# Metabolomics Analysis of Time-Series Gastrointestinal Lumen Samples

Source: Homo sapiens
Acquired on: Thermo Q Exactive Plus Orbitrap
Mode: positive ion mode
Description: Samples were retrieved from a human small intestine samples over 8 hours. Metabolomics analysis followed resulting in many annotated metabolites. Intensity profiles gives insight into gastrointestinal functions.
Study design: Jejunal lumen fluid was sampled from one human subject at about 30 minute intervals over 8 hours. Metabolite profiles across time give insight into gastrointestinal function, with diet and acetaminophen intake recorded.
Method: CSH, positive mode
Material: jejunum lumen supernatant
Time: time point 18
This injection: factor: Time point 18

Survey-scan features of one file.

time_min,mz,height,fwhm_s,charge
9.58,855.8212,3.0e5,4,-
9.58,1166.9596,2.2e5,5,1
9.58,799.7589,4.8e5,5,1
9.58,775.6753,1.8e5,4,-
9.58,770.7196,1.1e5,4,-
9.58,197.1682,1.0e5,42,-
9.60,856.8237,2.0e5,3,-
9.60,160.0317,1.1e5,3,-
9.60,663.4565,9.7e4,5,-
9.60,199.1814,9.6e4,9,-
9.61,794.6595,1.2e5,4,-
9.61,140.9976,9.8e4,6,-
9.61,344.8673,9.0e4,13,-
9.62,214.0714,3.4e5,23,-
9.62,198.1969,1.4e5,10,-
9.63,159.0271,1.2e5,2,-
9.63,196.2212,1.0e5,9,-
9.64,218.1523,1.3e5,2,-
9.64,215.1058,1.2e5,6,-
9.64,161.0075,1.2e5,4,-
9.64,142.1596,1.1e5,2,-
9.65,761.6454,2.4e5,5,1
9.65,469.3307,1.6e5,6,-
9.65,369.3518,1.3e5,2,-
9.65,602.8623,1.2e5,4,-
9.65,352.2474,1.7e5,3,-
9.65,158.0197,1.2e5,6,-
9.65,228.2335,1.0e5,4,-
9.66,366.3744,1.5e5,4,-
9.66,140.9977,1.2e5,5,-
9.67,233.1216,1.1e5,2,-
9.68,142.0044,4.2e5,43,-
9.68,125.9867,1.1e5,5,-
9.69,342.8702,1.1e5,6,-
9.69,257.1693,9.5e4,14,-
9.70,223.2176,1.0e5,4,-
9.70,158.0640,9.1e4,26,-
9.71,160.0150,1.1e5,3,-
9.72,284.9113,1.4e5,4,-
9.72,302.1418,1.2e5,4,-
9.72,805.5528,1.2e5,6,-
9.72,360.3253,1.1e5,3,-
9.73,546.8332,1.6e5,3,-
9.73,844.8012,1.0e5,5,-
9.73,177.0221,9.9e4,4,-
9.74,431.2396,9.7e4,9,-
9.74,220.1682,9.4e4,5,-
9.74,252.2330,9.3e4,6,-
9.75,350.2555,1.4e5,10,-
9.75,462.8751,1.1e5,5,-
9.75,548.8306,1.1e5,7,-
9.76,214.0679,1.8e5,9,-
9.77,196.1622,1.4e5,5,-
9.77,140.9978,1.2e5,4,-
9.78,214.1160,1.3e5,6,-
9.78,745.6497,1.3e5,3,-
9.78,141.1392,1.2e5,4,-
9.78,214.1435,2.7e5,3,-
9.78,130.1538,9.2e4,3,-
9.79,196.1599,1.8e5,20,-
9.80,214.1095,3.4e5,13,-
9.80,170.1545,1.1e5,2,-
9.80,388.3435,9.5e4,4,-
9.81,196.1809,1.7e5,10,-
9.81,198.1968,1.4e5,8,-
9.81,278.2492,1.1e5,4,-
9.82,214.1131,2.6e5,5,-
9.82,214.0643,2.4e5,4,-
9.82,238.0686,9.7e4,11,-
9.83,157.9918,9.2e4,25,-
9.83,217.0989,9.2e4,21,-
9.84,198.1776,3.1e5,42,-
9.84,214.1199,1.4e5,3,-
9.84,197.1682,1.2e5,28,-
9.84,532.8604,1.1e5,4,-
9.84,214.1514,4.7e5,3,-
9.84,151.0971,1.8e5,13,-
9.84,140.9974,1.1e5,7,-
9.86,416.3749,1.0e5,3,-
9.86,140.9978,1.0e5,5,-
9.87,214.1236,1.1e5,3,-
9.87,214.0713,4.4e5,14,-
9.87,214.1131,2.5e5,7,-
9.87,227.9562,1.2e5,5,-
9.87,284.2788,9.3e4,8,-
9.88,214.1164,1.8e5,4,-
9.89,142.0043,4.0e5,9,-
9.89,173.0792,2.7e5,184,-
9.89,360.3252,1.2e5,2,-
9.89,200.9530,9.8e4,4,-
9.89,223.2174,9.3e4,4,-
9.90,144.1752,2.5e5,97,-
9.90,159.0272,1.4e5,16,-
9.90,624.8507,1.2e5,3,-
9.91,490.8714,1.4e5,6,-
9.91,214.0641,1.8e5,11,-
9.92,125.1078,5.7e5,18,1
9.92,196.1622,1.6e5,6,-
9.93,214.0363,4.5e5,6,-
9.94,241.2230,1.2e5,5,-
9.94,488.9578,9.4e4,3,-
9.95,339.3464,1.2e5,3,-
9.95,694.5403,9.3e4,8,-
9.96,200.1927,1.7e5,32,-
9.96,196.1806,1.6e5,6,-
9.96,214.1175,1.3e5,9,-
9.96,218.1521,1.2e5,3,-
9.96,399.3961,1.1e5,3,-
9.96,155.1548,1.0e5,4,-
9.97,805.5527,1.3e5,2,-
9.97,614.8207,1.0e5,5,-
9.97,161.0075,9.9e4,10,-
9.97,187.0582,2.7e5,162,-
9.97,692.8374,2.2e5,21,-
9.97,214.9575,2.0e5,10,-
9.97,213.2284,2.0e5,3,-
9.97,159.0272,1.5e5,10,-
9.97,215.1058,1.2e5,20,-
9.97,140.9977,1.2e5,10,-
9.97,196.2201,1.2e5,4,-
9.97,164.1369,1.1e5,4,-
9.97,157.0841,1.0e5,12,-
9.98,236.1686,1.6e5,6,-
9.99,359.3283,1.0e5,6,-
10.00,138.1283,1.7e5,4,-
10.00,196.1192,1.0e5,4,-
10.00,214.0578,9.7e4,3,-
10.00,142.0043,4.2e5,8,-
10.00,702.8658,1.4e5,6,-
10.00,214.9537,1.1e5,3,-
10.00,337.2556,9.9e4,6,-
10.02,158.0199,1.3e5,8,-
10.03,366.3744,1.5e5,4,-
10.03,138.0919,9.9e4,8,-
10.03,132.1388,1.0e5,4,-
10.04,158.0213,1.1e5,4,-
10.04,128.9539,1.1e5,4,-
10.05,214.0357,5.8e5,5,1
10.05,214.1131,1.8e5,11,-
10.05,336.2313,1.1e5,5,-
10.06,431.9186,9.6e4,3,-
10.07,198.1967,1.3e5,3,-
10.07,140.0687,1.1e5,5,-
10.07,750.7957,1.0e5,3,-
10.08,125.1078,5.7e5,22,-
10.08,718.8542,1.1e5,3,-
10.08,592.8332,9.1e4,10,-
10.09,239.2255,3.5e5,184,-
10.09,180.1026,1.3e5,14,-
10.09,922.7769,1.0e5,4,-
10.09,268.2280,1.1e5,12,-
10.10,196.1194,1.1e5,3,-
10.10,310.2389,1.0e5,5,-
10.11,626.3509,1.5e5,4,-
10.12,196.1622,1.4e5,9,-
10.12,199.1821,9.5e4,11,-
10.12,180.1604,1.6e5,2,-
10.12,256.0473,1.1e5,9,-
10.12,228.1971,9.9e4,9,-
10.12,548.4689,9.3e4,11,-
10.13,258.1508,2.4e5,75,-
10.13,214.0638,2.3e5,6,-
10.13,197.1683,1.0e5,3,-
10.14,319.2452,1.3e5,9,-
10.14,558.8594,1.0e5,5,-
10.14,215.1517,9.5e4,3,-
10.15,142.0044,4.0e5,6,-
10.15,786.8426,1.3e5,3,-
10.15,481.2555,1.0e5,8,-
10.15,215.0357,9.2e4,9,-
10.16,214.1062,5.6e5,37,-
10.17,213.2285,2.1e5,7,-
10.17,214.9578,2.0e5,8,-
10.17,158.0198,1.4e5,2,-
10.17,398.8992,1.0e5,3,-
10.17,130.1537,9.3e4,3,-
10.18,252.0468,2.6e5,49,-
10.18,214.0644,1.7e5,5,-
10.18,196.1599,1.5e5,9,-
10.18,214.0576,1.4e5,2,-
10.18,264.9298,1.0e5,5,-
10.18,140.9978,1.2e5,7,-
10.18,257.1691,1.1e5,3,-
10.19,844.8025,1.1e5,4,-
10.19,121.0289,9.9e4,4,-
10.20,198.1969,1.5e5,8,-
10.20,196.2208,1.0e5,20,-
10.22,195.1865,1.9e5,12,-
10.23,142.0043,4.0e5,4,-
10.23,196.1806,1.5e5,4,-
10.23,663.4560,1.0e5,2,-
10.23,220.1685,1.0e5,17,-
10.23,431.9188,9.8e4,13,-
10.23,198.9576,9.5e4,5,-
10.24,626.3505,1.7e5,2,-
10.24,232.1151,1.1e5,46,-
10.24,415.2741,4.2e5,248,-
10.24,281.2682,1.4e5,5,-
10.24,180.1027,1.4e5,5,-
10.24,214.1168,1.3e5,5,-
